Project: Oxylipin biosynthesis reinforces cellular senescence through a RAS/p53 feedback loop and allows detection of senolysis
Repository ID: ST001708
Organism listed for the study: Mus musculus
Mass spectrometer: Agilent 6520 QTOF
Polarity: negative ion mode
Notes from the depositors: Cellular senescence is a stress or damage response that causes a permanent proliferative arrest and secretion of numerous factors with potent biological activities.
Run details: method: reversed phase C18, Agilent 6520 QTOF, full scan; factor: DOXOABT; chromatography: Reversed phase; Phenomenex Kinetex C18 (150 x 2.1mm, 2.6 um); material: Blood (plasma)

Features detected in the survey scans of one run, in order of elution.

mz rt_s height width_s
811.599 1670 1.9e3 18
920.726 1670 1.8e3 11
1047.789 1670 1.6e3 45
945.757 1670 1.5e3 18
1065.773 1670 1.5e3 6
1091.845 1670 1.4e3 15
1073.797 1670 1.3e3 14
579.502 1671 2.5e3 24
877.726 1671 1.9e3 6
829.649 1671 1.8e3 18
439.338 1671 1.4e3 9
174.967 1672 1.7e3 76
114.065 1672 1.3e3 16
694.619 1673 3.3e3 12
951.597 1673 3.1e3 9
865.642 1673 2.7e3 21
781.371 1673 2.6e3 30
823.645 1673 2.6e3 12
609.476 1673 2.6e3 14
837.634 1673 2.5e3 7
767.563 1673 2.4e3 15
751.591 1673 2.4e3 10
623.497 1673 2.2e3 27
726.313 1673 2.2e3 24
989.768 1673 2.1e3 6
1003.767 1673 2.1e3 6
951.738 1673 1.9e3 18
895.670 1673 1.8e3 12
931.706 1673 1.7e3 6
1077.820 1673 1.5e3 8
922.732 1673 1.4e3 11
1093.798 1673 1.4e3 13
159.072 1674 2.9e3 12
775.667 1674 2.4e3 18
495.424 1674 2.1e3 10
733.617 1674 1.9e3 23
1075.815 1674 1.8e3 18
947.755 1674 1.7e3 12
1063.808 1674 1.7e3 15
933.736 1674 1.6e3 12
183.066 1674 1.5e3 32
695.555 1674 1.5e3 15
952.585 1674 1.4e3 19
820.674 1674 1.3e3 10
837.662 1674 1.3e3 7
185.187 1675 2.9e3 16
165.126 1675 1.7e3 13
706.607 1675 1.4e3 9
721.590 1676 2.6e3 10
735.580 1676 2.6e3 18
1035.768 1676 2.5e3 16
933.717 1676 2.4e3 11
839.623 1676 2.3e3 14
682.569 1676 2.3e3 15
977.759 1676 2.2e3 19
826.612 1676 2.0e3 15
906.713 1676 2.0e3 12
993.750 1676 1.8e3 21
1001.748 1676 1.7e3 12
1091.823 1676 1.7e3 30
1049.801 1676 1.7e3 10
400.324 1676 1.5e3 21
692.587 1676 1.3e3 9
645.578 1677 2.6e3 22
717.605 1677 1.9e3 9
1017.777 1677 1.5e3 16
529.434 1677 1.3e3 12
121.062 1677 1.2e3 6
293.194 1677 1.2e3 14
803.632 1678 2.6e3 7
507.450 1678 2.5e3 16
523.423 1678 1.7e3 13
694.587 1678 1.3e3 10
943.748 1678 1.2e3 12
821.645 1679 3.1e3 26
1029.606 1679 2.8e3 15
723.560 1679 2.7e3 11
1021.774 1679 2.2e3 7
293.179 1679 2.1e3 18
1007.753 1679 2.1e3 27
759.590 1679 1.9e3 12
967.706 1679 1.8e3 12
1017.764 1679 1.7e3 15
836.656 1679 1.7e3 30
1025.759 1679 1.6e3 12
479.428 1680 2.4e3 13
137.094 1680 2.0e3 63
635.563 1680 2.0e3 15
609.506 1680 1.9e3 14
810.671 1680 1.7e3 29
878.727 1680 1.6e3 9
825.645 1680 1.6e3 12
1077.830 1680 1.6e3 13
1031.794 1680 1.4e3 19
677.599 1681 3.0e3 15
564.533 1681 2.5e3 10
437.397 1681 2.1e3 18
181.154 1681 2.0e3 9
1055.927 1681 1.8e3 12
731.618 1681 1.8e3 24
330.289 1681 1.6e3 24
603.521 1681 1.6e3 10
135.078 1681 1.3e3 12
721.598 1682 3.3e3 19
693.583 1682 3.2e3 32
466.439 1682 2.8e3 24
325.228 1682 2.7e3 23
755.554 1682 2.7e3 23
837.648 1682 2.6e3 5
851.660 1682 2.6e3 9
565.518 1682 2.6e3 17
889.705 1682 2.4e3 11
977.742 1682 2.4e3 11
725.565 1682 2.3e3 7
1019.785 1682 2.0e3 30
841.603 1682 2.0e3 18
733.603 1682 2.0e3 8
981.718 1682 1.9e3 23
985.693 1682 1.8e3 14
455.316 1682 1.7e3 7
983.696 1682 1.7e3 15
720.614 1682 1.7e3 20
1045.814 1682 1.6e3 11
1107.827 1682 1.6e3 17
1133.853 1682 1.6e3 11
822.672 1682 1.5e3 7
793.659 1683 2.7e3 16
833.681 1683 2.2e3 15
806.659 1683 1.9e3 12
425.339 1683 1.6e3 10
1003.785 1683 1.5e3 14
267.189 1683 1.4e3 9
241.212 1683 1.3e3 12
295.223 1684 2.3e3 10
591.533 1684 2.2e3 9
632.585 1684 1.4e3 24
779.646 1685 3.3e3 19
709.555 1685 3.2e3 8
397.326 1685 3.1e3 6
776.639 1685 2.7e3 13
809.643 1685 2.7e3 15
737.575 1685 2.6e3 14
920.713 1685 1.9e3 9
1119.844 1685 1.8e3 26
1061.801 1685 1.7e3 33
938.594 1685 1.6e3 12
1059.820 1685 1.3e3 18
719.610 1686 2.8e3 29
847.694 1686 2.6e3 16
221.151 1686 2.6e3 24
325.237 1686 2.4e3 11
605.525 1686 2.0e3 21
735.604 1686 1.9e3 32
1035.790 1686 1.6e3 14
931.761 1686 1.5e3 9
1123.833 1686 1.3e3 7
179.137 1686 1.3e3 15
815.654 1686 1.2e3 11
157.087 1687 3.2e3 7
213.142 1687 3.0e3 8
703.601 1687 2.2e3 26
157.051 1687 2.2e3 7
804.613 1687 2.2e3 16
919.745 1687 1.8e3 12
1047.807 1687 1.8e3 15
84.012 1687 1.8e3 29
453.349 1687 1.5e3 8
147.069 1687 1.5e3 9
341.237 1687 1.5e3 9
772.642 1687 1.4e3 14
763.650 1688 3.2e3 30
409.376 1688 3.0e3 12
819.662 1688 3.0e3 20
821.663 1688 2.9e3 9
748.639 1688 2.8e3 19
695.566 1688 2.3e3 12
874.699 1688 2.2e3 29
909.714 1688 2.1e3 20
753.559 1688 2.1e3 6
1105.832 1688 1.8e3 13
1025.779 1688 1.7e3 12
967.690 1688 1.7e3 12
722.592 1688 1.7e3 30
820.648 1688 1.7e3 24
976.767 1688 1.5e3 6
341.216 1688 1.5e3 12
701.565 1689 3.3e3 40
633.582 1689 3.3e3 8
645.584 1689 2.8e3 24
577.497 1689 2.3e3 9
551.482 1689 2.0e3 12
481.401 1689 1.8e3 18
1017.787 1689 1.8e3 14
887.723 1689 1.5e3 21
808.666 1689 1.5e3 30
874.713 1689 1.4e3 9
975.779 1689 1.4e3 15
881.675 1689 1.2e3 9
871.678 1689 1.2e3 7
493.438 1690 2.6e3 48
